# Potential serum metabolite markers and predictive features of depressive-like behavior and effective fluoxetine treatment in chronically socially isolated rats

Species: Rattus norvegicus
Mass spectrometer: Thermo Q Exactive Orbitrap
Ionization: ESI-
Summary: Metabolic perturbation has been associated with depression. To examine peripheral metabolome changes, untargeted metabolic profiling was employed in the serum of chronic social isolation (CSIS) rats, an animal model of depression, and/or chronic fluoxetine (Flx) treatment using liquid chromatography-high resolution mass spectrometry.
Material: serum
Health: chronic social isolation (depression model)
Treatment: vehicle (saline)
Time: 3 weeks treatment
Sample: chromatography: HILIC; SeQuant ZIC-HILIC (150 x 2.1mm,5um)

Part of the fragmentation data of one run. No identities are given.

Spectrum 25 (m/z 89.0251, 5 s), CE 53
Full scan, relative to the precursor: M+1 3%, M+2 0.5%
69.9298 9
71.0139 35
87.0094 22
89.0251 999

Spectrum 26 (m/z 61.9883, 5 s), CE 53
61.9882 999

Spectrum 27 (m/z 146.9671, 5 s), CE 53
61.9882 999

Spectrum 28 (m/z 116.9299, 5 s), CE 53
64.5140 25
67.9348 28
99.9269 999
116.9300 649

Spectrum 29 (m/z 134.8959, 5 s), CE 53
99.9268 555
105.0880 47
134.8959 999

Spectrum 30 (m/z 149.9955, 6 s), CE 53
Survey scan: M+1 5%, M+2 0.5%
64.0732 286
91.9760 359
106.0059 571
149.9958 999

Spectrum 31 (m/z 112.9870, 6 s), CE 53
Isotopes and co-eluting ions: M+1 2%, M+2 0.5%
57.1204 120
68.9956 999
83.9408 132
86.8153 143
100.7794 136

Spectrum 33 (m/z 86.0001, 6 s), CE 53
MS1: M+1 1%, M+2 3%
63.9962 214
72.2105 210
86.0002 999

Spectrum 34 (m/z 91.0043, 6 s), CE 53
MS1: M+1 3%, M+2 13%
63.8448 956
82.4169 859
88.3993 999

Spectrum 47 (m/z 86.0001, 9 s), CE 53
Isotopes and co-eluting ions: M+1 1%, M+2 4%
57.2661 745
70.1840 771
75.0902 999

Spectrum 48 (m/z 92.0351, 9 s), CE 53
50.1004 194
50.2875 195
53.0461 201
90.3872 232
92.0352 999

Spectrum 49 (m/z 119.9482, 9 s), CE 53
53.1602 34
61.9882 999
67.1736 39
87.1397 38
87.9523 40
114.1777 48

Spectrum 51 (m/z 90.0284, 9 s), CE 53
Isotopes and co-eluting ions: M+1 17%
62.0101 392
66.1414 409
78.3351 402
90.0283 999

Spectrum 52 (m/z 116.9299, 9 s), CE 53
56.0353 917
59.0426 924
63.0469 883
69.0448 999
82.9918 968

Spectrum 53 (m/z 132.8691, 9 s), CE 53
50.0363 180
73.1795 269
113.9085 226
132.8690 999

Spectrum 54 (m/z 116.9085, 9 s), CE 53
86.9218 36
97.9256 48
99.9268 999

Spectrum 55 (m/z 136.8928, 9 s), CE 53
70.9076 140
99.9268 328
136.8931 999

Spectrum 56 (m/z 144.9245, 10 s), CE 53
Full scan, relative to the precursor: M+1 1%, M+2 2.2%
51.1491 768
60.4438 999
72.8131 935
73.1139 943
85.2124 991
104.4817 937
105.8112 956
121.8080 910

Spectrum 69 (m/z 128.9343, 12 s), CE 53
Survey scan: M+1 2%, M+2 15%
51.3442 977
55.0600 742
77.3711 999
84.9438 958
108.9696 967

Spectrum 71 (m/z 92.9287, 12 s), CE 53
51.1682 739
59.3806 999
66.5109 847
77.3922 767
82.0457 773
83.8535 811
91.0905 828

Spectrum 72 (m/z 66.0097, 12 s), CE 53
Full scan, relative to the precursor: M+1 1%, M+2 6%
51.2399 39
54.4455 42
55.7719 42
66.0097 999

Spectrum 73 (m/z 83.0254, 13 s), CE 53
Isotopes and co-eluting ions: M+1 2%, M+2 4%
63.0374 253
70.7168 278
73.3004 283
83.0256 999

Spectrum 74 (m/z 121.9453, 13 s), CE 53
51.4846 124
57.2903 127
60.2493 122
61.9882 999
62.3459 123
95.2386 130

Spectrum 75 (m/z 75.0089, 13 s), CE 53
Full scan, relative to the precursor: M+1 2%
52.6300 270
57.8940 276
59.9806 281
67.2627 300
70.9047 320
75.0090 999

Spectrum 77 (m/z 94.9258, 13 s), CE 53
64.8398 999
86.3755 896
88.8947 930

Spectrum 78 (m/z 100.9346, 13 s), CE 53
52.6276 798
52.6403 789
55.5149 798
62.0747 973
89.2462 999

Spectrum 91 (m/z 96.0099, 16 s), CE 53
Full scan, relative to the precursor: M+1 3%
50.0031 439
68.0142 999
91.0891 345
91.9727 376
96.0103 403

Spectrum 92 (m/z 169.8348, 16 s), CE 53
51.8701 281
56.8873 270
74.7629 316
98.6407 307
132.8695 413
134.8664 999

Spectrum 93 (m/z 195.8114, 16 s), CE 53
51.2848 361
53.6097 310
63.8784 329
64.6104 386
80.8349 405
92.0491 485
160.8429 999
178.7065 481

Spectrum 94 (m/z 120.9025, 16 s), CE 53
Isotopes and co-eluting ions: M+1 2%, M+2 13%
59.7853 909
92.4840 999

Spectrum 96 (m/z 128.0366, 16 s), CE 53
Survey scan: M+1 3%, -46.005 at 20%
50.8497 435
61.9998 479
70.2186 426
91.9744 999
112.1389 473

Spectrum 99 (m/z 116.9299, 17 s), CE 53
52.0142 460
56.6036 457
60.6066 425
78.6357 486
100.9268 999
107.6393 534
114.4482 559

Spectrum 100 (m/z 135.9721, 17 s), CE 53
61.9379 621
78.0855 757
100.9271 999
105.8854 606
110.0549 891
135.9717 713

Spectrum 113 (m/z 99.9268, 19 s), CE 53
56.0440 469
56.9745 495
68.1013 512
76.8992 541
99.9263 999

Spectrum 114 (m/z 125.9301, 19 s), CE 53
57.5853 557
62.1695 590
67.3213 500
71.9481 658
94.0157 598
110.6633 582
125.9299 999

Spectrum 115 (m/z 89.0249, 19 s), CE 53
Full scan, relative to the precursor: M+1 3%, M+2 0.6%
55.7305 15
71.0140 32
85.5675 14
87.0094 21
89.0251 999

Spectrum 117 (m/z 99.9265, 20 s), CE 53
67.2910 523
75.6615 545
82.7196 571
99.9268 999

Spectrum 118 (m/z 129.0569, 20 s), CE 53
61.8636 573
84.9437 999
88.0909 724

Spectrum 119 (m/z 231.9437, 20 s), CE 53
61.9882 999
128.9770 367
135.0185 341
152.0006 354
184.2379 323

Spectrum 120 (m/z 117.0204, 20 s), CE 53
73.0296 128
84.0408 74
99.9268 999

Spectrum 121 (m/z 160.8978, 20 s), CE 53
70.1187 766
71.5371 686
91.9720 873
116.9294 999
119.8079 789
131.6058 770

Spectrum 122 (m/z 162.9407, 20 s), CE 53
54.9029 471
61.9885 999
76.0480 597
133.8596 559

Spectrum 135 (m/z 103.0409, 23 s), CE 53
53.0380 787
54.2460 740
74.9463 893
82.0199 999
98.6947 830

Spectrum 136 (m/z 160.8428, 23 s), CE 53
56.9493 826
62.8708 839
75.6408 945
79.8333 999
85.3705 876
139.5101 972

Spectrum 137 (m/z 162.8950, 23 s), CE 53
52.5165 576
57.3995 595
60.7315 679
61.9884 999
67.6025 753
68.5931 665
69.9625 630
79.7365 652
91.9728 896
141.7814 689
160.5589 737

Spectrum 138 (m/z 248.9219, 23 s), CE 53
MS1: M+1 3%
69.9986 533
90.9995 668
91.9737 605
99.9269 999
100.0841 644
149.9683 675

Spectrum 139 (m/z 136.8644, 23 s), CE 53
91.9767 999
99.9279 652
130.9437 790

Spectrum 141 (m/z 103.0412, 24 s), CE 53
51.0979 865
51.7434 730
51.9052 781
53.9058 831
67.6379 937
78.2026 999
86.3519 980
90.6453 918

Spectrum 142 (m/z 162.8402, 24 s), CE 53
52.6682 463
61.9884 999
62.7804 569
97.4200 712
98.1501 627

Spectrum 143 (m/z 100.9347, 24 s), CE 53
51.4016 782
54.1400 769
71.5002 998
94.2240 999

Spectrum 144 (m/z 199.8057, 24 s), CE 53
53.0951 737
91.9757 999
144.8266 757
197.2344 839

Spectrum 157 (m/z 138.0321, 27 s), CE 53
54.9683 694
58.1909 648
61.7750 831
125.9954 999

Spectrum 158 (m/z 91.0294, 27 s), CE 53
59.5369 998
60.1023 932
68.9865 938
80.8618 999

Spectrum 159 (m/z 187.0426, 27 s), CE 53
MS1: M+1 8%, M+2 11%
53.0447 506
115.0227 604
175.9614 649
187.0426 999

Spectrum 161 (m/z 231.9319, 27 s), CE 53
59.0989 371
61.9881 999
90.2302 403
90.5177 454
117.4589 458

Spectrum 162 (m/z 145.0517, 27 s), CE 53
57.9311 909
61.9918 927
81.9382 937
141.8629 999

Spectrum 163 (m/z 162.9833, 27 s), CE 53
51.0401 469
61.9881 999
77.0721 558
97.0837 604

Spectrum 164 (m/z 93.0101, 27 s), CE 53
63.0563 389
65.0143 501
65.9953 332
73.9066 346
93.0105 999

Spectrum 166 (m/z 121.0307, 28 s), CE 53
52.3388 689
61.3870 999
74.9333 821
116.1800 871

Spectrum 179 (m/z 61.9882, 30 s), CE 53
61.9883 999

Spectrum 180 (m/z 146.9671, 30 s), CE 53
61.9882 999
66.2489 22

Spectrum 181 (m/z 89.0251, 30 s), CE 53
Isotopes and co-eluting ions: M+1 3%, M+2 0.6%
51.8994 11
71.0139 36
87.0094 16
89.0250 999

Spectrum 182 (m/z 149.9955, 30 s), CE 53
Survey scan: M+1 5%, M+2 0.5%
52.9908 330
106.0055 470
138.1074 402
149.9957 999

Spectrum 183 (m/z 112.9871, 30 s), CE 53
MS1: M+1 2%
68.9957 999
84.9605 155
91.9764 208
110.9268 168

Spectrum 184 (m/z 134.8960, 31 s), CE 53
99.9268 439
106.0651 118
134.8957 999

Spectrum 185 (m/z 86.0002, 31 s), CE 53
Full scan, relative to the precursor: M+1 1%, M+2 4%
51.2318 197
86.0001 999

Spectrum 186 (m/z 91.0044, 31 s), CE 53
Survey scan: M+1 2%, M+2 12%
86.6513 999
87.3699 834

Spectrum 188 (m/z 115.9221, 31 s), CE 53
67.5446 611
84.2996 707
85.0445 711
99.9267 999

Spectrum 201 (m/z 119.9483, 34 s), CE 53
50.4894 52
51.1789 50
60.7483 56
61.9882 999
81.2577 59
96.7887 73

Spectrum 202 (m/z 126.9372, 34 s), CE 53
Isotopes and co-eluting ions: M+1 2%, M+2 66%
55.6784 229
55.7210 235
61.2630 214
65.5480 213
69.5758 219
82.9465 999
84.5438 210
86.3276 242
105.1216 245

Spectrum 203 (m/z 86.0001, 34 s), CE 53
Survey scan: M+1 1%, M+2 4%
53.0244 921
55.9553 999
56.0038 935
66.0752 886

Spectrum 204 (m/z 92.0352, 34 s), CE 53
50.0080 228
61.0189 278
87.8899 256
92.0355 999

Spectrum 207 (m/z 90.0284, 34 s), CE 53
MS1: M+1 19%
60.6334 340
81.4966 328
82.6413 381
83.2054 330
90.0286 999

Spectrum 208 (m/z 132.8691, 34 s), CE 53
53.5014 208
132.8692 999
